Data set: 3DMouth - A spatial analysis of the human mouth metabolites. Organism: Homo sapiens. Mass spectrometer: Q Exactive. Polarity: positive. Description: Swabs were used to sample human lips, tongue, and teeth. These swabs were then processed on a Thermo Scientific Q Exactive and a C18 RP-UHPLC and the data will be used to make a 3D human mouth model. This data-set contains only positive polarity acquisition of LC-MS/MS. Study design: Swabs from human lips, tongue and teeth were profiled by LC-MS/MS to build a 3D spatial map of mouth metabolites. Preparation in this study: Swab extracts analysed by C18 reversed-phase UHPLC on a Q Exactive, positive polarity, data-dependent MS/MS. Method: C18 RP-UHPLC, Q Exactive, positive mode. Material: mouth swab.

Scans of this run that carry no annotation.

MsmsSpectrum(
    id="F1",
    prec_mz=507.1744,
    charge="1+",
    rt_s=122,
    x=[163.0276,181.0381,273.0641,274.0674,291.0746,292.0779],
    RelativeIntensity=[19,4,100,14,35,5]
)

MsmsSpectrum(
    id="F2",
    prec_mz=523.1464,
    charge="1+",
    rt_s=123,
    x=[178.9999,271.0258,288.0285,289.0362,290.0392,291.0374,306.0389],
    RelativeIntensity=[24,14,23,100,17,7,5]
)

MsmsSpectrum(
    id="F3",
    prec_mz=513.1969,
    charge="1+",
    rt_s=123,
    x=[151.0340,173.0183,257.0497,257.0988,259.0750,279.0811,280.0845],
    RelativeIntensity=[16,5,16,13,6,100,13]
)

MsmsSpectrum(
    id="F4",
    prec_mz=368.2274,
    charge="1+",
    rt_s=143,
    x=[111.0443,155.0701,173.0807,217.1067,218.1105,261.1329,323.1700],
    RelativeIntensity=[10,16,24,100,13,8,6]
)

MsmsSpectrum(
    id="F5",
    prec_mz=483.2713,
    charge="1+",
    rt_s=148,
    x=[83.0860,149.0708,167.0813,168.0849,249.1593],
    RelativeIntensity=[20,14,100,10,12]
)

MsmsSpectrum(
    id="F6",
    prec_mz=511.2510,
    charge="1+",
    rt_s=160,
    x=[511.1791,511.2512],
    RelativeIntensity=[4,100]
)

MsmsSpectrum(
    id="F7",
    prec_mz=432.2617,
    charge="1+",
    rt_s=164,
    x=[83.0496,95.0163,103.0757,104.0789,109.0318,111.0443,135.0471,147.0471,147.1014,155.0701,156.0735,173.0807,179.0732,191.0732,217.1068,235.0991,389.1800],
    RelativeIntensity=[5,7,100,6,5,12,11,20,25,82,5,16,10,12,13,5,7]
)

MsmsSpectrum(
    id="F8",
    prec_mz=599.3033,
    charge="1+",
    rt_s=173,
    x=[86.0976,116.0709,472.2616,599.3032],
    RelativeIntensity=[1,3,1,100]
)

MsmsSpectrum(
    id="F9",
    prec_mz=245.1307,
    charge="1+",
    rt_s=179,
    x=[170.0542,171.0577,188.0647,189.0681,245.1305],
    RelativeIntensity=[100,29,19,6,6]
)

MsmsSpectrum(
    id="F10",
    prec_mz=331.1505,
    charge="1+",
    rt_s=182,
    x=[188.0794,232.0690,233.0755,273.0687],
    RelativeIntensity=[35,100,7,6]
)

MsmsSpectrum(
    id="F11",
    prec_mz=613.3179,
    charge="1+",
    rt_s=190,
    x=[613.3188],
    RelativeIntensity=[100]
)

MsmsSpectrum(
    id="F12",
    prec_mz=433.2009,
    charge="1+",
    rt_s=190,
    x=[83.0496,111.0442,127.0754,129.0546,155.0701,156.0735,173.0807,217.1068,389.1798],
    RelativeIntensity=[8,14,5,5,100,10,20,15,7]
)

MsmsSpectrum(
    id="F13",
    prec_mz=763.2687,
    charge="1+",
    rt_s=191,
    x=[163.0276,273.0641,274.0674,291.0746,401.1115,402.1147],
    RelativeIntensity=[12,87,10,31,100,20]
)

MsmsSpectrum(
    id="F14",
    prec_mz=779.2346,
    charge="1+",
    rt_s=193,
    x=[178.9999,271.0260,288.0285,289.0361,290.0388,291.0390,306.0391,417.0834,418.0869],
    RelativeIntensity=[13,14,38,100,11,4,8,47,10]
)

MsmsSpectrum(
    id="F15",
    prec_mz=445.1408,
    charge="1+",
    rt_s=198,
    x=[89.0601,103.0757,123.0918,149.0709,163.0277,181.0381,273.0642,274.0677,291.0748,292.0778,317.0902,445.1398],
    RelativeIntensity=[4,7,7,7,28,6,100,13,38,5,4,66]
)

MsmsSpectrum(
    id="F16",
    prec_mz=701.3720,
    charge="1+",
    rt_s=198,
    x=[701.3715],
    RelativeIntensity=[100]
)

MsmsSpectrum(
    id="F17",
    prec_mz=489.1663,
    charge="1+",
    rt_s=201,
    x=[145.0168,163.0276,181.0379,207.0537,251.0798,252.0832,255.0535,273.0640,274.0676,291.0747,317.0900,361.1165,362.1197,489.1654],
    RelativeIntensity=[6,25,5,5,100,10,8,36,5,9,4,33,6,86]
)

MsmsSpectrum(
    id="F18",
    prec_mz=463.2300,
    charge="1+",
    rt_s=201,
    x=[238.0958,463.2299],
    RelativeIntensity=[3,100]
)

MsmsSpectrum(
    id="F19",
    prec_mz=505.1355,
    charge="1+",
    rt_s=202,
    x=[116.9634,123.0917,134.9738,160.9890,167.1176,176.9843,178.9999,180.0027,201.0206,227.0362,245.0104,245.0469,267.0522,268.0550,271.0259,272.0286,288.0285,289.0359,290.0389,291.0378,306.0389,315.0521,355.0832,376.0815,377.0887,378.0919,379.0902,505.1360],
    RelativeIntensity=[8,10,6,8,6,8,70,5,5,7,14,22,39,5,73,11,44,81,14,5,9,18,9,6,100,22,5,88]
)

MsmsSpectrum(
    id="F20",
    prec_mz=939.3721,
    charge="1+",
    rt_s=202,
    x=[163.0276,251.0798,252.0831,273.0640,291.0746,361.1164,362.1198,489.1638,490.1670],
    RelativeIntensity=[8,53,5,21,5,26,4,100,24]
)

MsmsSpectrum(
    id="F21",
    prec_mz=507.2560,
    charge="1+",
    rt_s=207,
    x=[507.2561],
    RelativeIntensity=[100]
)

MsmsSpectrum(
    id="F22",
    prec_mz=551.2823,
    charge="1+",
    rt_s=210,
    x=[273.0643,551.2823],
    RelativeIntensity=[1,100]
)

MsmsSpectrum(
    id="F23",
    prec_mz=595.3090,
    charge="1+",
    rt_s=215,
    x=[594.3094,595.3088],
    RelativeIntensity=[1,100]
)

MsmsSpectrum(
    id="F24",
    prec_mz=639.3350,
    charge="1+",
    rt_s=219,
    x=[638.3342,639.3347],
    RelativeIntensity=[1,100]
)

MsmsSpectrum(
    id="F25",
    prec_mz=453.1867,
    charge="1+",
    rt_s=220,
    x=[83.0496,89.0601,101.0600,111.0442,127.0754,129.0546,155.0701,156.0734,173.0807,174.0840,175.0499,193.0970,217.1068,218.1101,219.0761,220.0793,237.0865,261.1328,262.1365,263.1022,281.1127,453.1867],
    RelativeIntensity=[7,6,5,22,4,7,81,9,51,8,10,4,43,8,100,14,14,25,4,5,7,8]
)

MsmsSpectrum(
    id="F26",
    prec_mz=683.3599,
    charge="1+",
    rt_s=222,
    x=[683.3607],
    RelativeIntensity=[100]
)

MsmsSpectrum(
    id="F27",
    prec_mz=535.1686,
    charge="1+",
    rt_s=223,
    x=[89.0601,103.0757,104.0799,133.0859,147.1020,177.1136,273.0673,493.2602,535.1688],
    RelativeIntensity=[8,8,1,4,3,1,1,3,100]
)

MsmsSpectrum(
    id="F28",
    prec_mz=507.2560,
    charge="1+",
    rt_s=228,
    x=[507.2563],
    RelativeIntensity=[100]
)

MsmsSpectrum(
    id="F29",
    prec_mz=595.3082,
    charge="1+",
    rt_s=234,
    x=[595.3087],
    RelativeIntensity=[100]
)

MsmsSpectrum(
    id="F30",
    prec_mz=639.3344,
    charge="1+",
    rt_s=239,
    x=[639.3344],
    RelativeIntensity=[100]
)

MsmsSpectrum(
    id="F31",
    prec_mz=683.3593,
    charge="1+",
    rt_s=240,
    x=[683.3606],
    RelativeIntensity=[100]
)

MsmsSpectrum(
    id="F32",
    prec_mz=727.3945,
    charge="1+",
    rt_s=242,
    x=[149.0725,155.0720,200.2372,727.3867],
    RelativeIntensity=[1,1,2,100]
)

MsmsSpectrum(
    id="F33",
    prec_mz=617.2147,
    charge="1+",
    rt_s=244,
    x=[103.0757,145.0167,163.0276,181.0382,207.0538,251.0799,252.0832,255.0534,273.0641,274.0676,291.0747,339.1108,361.1164,362.1196,489.1638,490.1677,617.2114],
    RelativeIntensity=[13,4,25,7,4,100,10,8,60,6,16,5,28,4,42,11,92]
)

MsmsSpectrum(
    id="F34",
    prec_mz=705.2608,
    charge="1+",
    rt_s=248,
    x=[87.0445,103.0756,145.0166,147.1014,163.0276,181.0382,251.0798,252.0833,255.0536,273.0641,274.0673,291.0746,317.0904,361.1165,362.1195,489.1645,705.2652],
    RelativeIntensity=[5,14,4,5,28,7,100,9,9,57,7,17,5,35,6,5,77]
)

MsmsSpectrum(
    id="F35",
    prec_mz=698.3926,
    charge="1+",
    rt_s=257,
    x=[83.0496,89.0602,111.0443,127.0755,129.0548,133.0859,137.0596,155.0702,156.0736,173.0808,174.0841,199.0965,217.1069,218.1104,261.1331,389.1803,433.2064,477.2327,653.3365,698.3953],
    RelativeIntensity=[7,24,18,4,5,11,7,100,15,37,7,5,28,6,12,12,9,7,8,18]
)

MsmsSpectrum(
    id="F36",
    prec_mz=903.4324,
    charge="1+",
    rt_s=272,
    x=[83.0497,111.0442,127.0753,129.0547,149.0707,155.0701,156.0735,173.0806,175.0501,175.0865,193.0969,213.1020,215.1176,217.1067,231.1124,259.1072,260.1107,261.1330,303.1333,365.1700,389.1805,433.2062,434.2098,581.2707,649.3042],
    RelativeIntensity=[6,20,4,5,18,100,8,28,5,5,24,8,4,39,7,34,6,10,5,16,6,19,4,4,7]
)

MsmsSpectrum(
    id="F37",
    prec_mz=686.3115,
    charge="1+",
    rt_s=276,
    x=[83.0496,89.0601,111.0443,129.0546,155.0701,156.0735,173.0808,217.1068,218.1102,219.0762,220.0795,237.0863,261.1329,263.1026,281.1129,325.1395,389.1801,390.1833,433.2060,435.1747,477.2314,669.2858,670.2887],
    RelativeIntensity=[6,4,17,5,100,10,39,48,6,70,8,7,18,6,9,5,24,4,11,7,7,18,9]
)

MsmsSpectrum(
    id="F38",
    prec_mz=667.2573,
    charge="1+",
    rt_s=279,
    x=[83.0496,89.0602,103.0757,111.0442,127.0753,129.0548,133.0861,147.1018,155.0701,173.0808,199.0965,217.1068,219.0762,225.0425,237.0867,261.1331,263.1020,281.1122,345.1541,350.1073,389.1801,433.2061,477.2336,493.2140,519.1937,667.2579],
    RelativeIntensity=[2,3,5,6,1,2,2,2,28,12,1,13,14,6,1,3,1,1,1,2,5,5,1,2,2,100]
)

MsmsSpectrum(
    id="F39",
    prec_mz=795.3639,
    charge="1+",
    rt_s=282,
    x=[83.0496,111.0442,129.0546,155.0701,156.0734,173.0807,174.0840,217.1067,218.1101,261.1329,389.1799,433.2062,434.2094],
    RelativeIntensity=[6,20,6,100,8,59,5,42,5,4,14,20,4]
)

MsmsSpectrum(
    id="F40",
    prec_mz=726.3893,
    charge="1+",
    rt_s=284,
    x=[83.0496,87.0446,89.0603,111.0443,115.0756,129.0546,143.0702,155.0701,156.0735,161.0807,173.0807,187.0963,188.0997,217.1068,249.1329,261.1329,389.1793,403.1960,433.2065,434.2094,477.2310,649.3063,726.3914],
    RelativeIntensity=[6,6,5,28,9,8,11,100,9,14,30,47,4,40,11,17,6,15,42,9,4,5,5]
)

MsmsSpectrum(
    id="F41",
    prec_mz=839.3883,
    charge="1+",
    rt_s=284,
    x=[83.0497,111.0443,127.0754,129.0547,155.0702,156.0735,173.0808,174.0841,217.1068,218.1102,261.1329,345.1540,389.1801,433.2064,605.2798],
    RelativeIntensity=[6,17,4,5,100,9,51,4,36,4,11,4,18,12,6]
)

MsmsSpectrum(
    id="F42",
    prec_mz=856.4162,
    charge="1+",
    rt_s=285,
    x=[83.0497,111.0443,129.0548,155.0701,156.0735,173.0807,174.0842,217.1069,218.1102,261.1330,345.1541,389.1801,390.1835,433.2065,605.2803],
    RelativeIntensity=[5,16,5,100,8,57,5,42,5,13,6,26,5,18,10]
)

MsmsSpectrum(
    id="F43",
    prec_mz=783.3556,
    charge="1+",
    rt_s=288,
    x=[83.0496,99.0444,101.0600,111.0443,129.0547,149.0708,155.0701,156.0736,173.0807,174.0843,175.0505,185.0808,193.0972,213.1019,215.1178,217.1069,229.1072,231.1124,259.1074,260.1112,365.1699,389.1818,401.1803,402.1835,433.2065,617.2803,618.2816,783.3556],
    RelativeIntensity=[13,9,8,52,19,21,100,7,56,5,8,18,23,11,6,42,11,10,33,5,18,6,31,7,9,16,7,10]
)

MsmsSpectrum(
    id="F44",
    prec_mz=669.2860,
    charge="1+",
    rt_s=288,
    x=[83.0496,111.0442,127.0755,129.0546,155.0701,156.0735,173.0807,217.1068,218.1102,219.0761,220.0795,237.0867,261.1328,263.1023,281.1127,325.1389,389.1799,433.2062,435.1744,669.2856],
    RelativeIntensity=[7,20,4,5,100,9,39,38,4,68,9,6,15,6,9,8,19,8,7,6]
)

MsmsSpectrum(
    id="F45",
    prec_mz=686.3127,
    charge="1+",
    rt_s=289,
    x=[83.0497,107.0705,111.0443,129.0547,155.0701,156.0735,173.0807,174.0840,199.0962,217.1068,218.1103,219.0762,220.0795,237.0867,261.1329,263.1023,281.1127,325.1391,389.1800,390.1837,391.1474,433.2063,435.1751,477.2322,669.2856,670.2891],
    RelativeIntensity=[5,5,17,5,100,10,43,4,4,52,6,76,10,8,23,6,13,9,28,7,5,13,12,9,20,9]
)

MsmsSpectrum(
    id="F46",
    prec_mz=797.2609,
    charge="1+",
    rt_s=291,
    x=[155.0701,163.0275,251.0798,252.0831,255.0539,273.0640,291.0748,317.0895,361.1164,362.1198,471.1532,472.1562],
    RelativeIntensity=[9,8,77,7,4,19,4,5,100,16,25,6]
)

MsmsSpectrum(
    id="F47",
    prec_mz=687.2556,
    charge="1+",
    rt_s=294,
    x=[111.0454,155.0701,173.0831,217.1071,219.0761,261.1354,687.2617],
    RelativeIntensity=[1,4,1,2,2,1,100]
)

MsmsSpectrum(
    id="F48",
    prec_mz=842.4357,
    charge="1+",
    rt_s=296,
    x=[83.0496,89.0601,111.0442,127.0754,129.0546,137.0596,155.0701,156.0735,173.0807,199.0962,217.1068,261.1329,389.1799,433.2061,825.4106],
    RelativeIntensity=[6,9,16,4,5,5,100,9,35,5,28,8,6,6,6]
)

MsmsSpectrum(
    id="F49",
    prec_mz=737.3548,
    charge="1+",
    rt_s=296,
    x=[83.0497,89.0602,111.0443,127.0754,129.0547,155.0701,156.0735,173.0807,217.1068,261.1331,389.1801,433.2066],
    RelativeIntensity=[7,6,15,5,5,100,9,32,26,5,5,4]
)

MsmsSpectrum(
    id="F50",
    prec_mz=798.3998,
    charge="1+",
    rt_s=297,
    x=[83.0496,89.0602,111.0443,155.0701,156.0735,173.0807,193.0973,217.1068,231.1124,259.1075,260.1108,261.1333,303.1335,389.1802,433.2063,781.3833],
    RelativeIntensity=[6,5,18,100,11,30,5,25,5,15,5,5,4,5,5,7]
)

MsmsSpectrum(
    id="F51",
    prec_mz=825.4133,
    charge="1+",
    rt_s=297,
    x=[83.0496,89.0602,111.0442,127.0754,129.0546,137.0596,155.0701,156.0735,173.0807,199.0962,217.1068,261.1328,389.1799,433.2064],
    RelativeIntensity=[8,9,16,5,5,4,100,9,33,4,25,6,5,5]
)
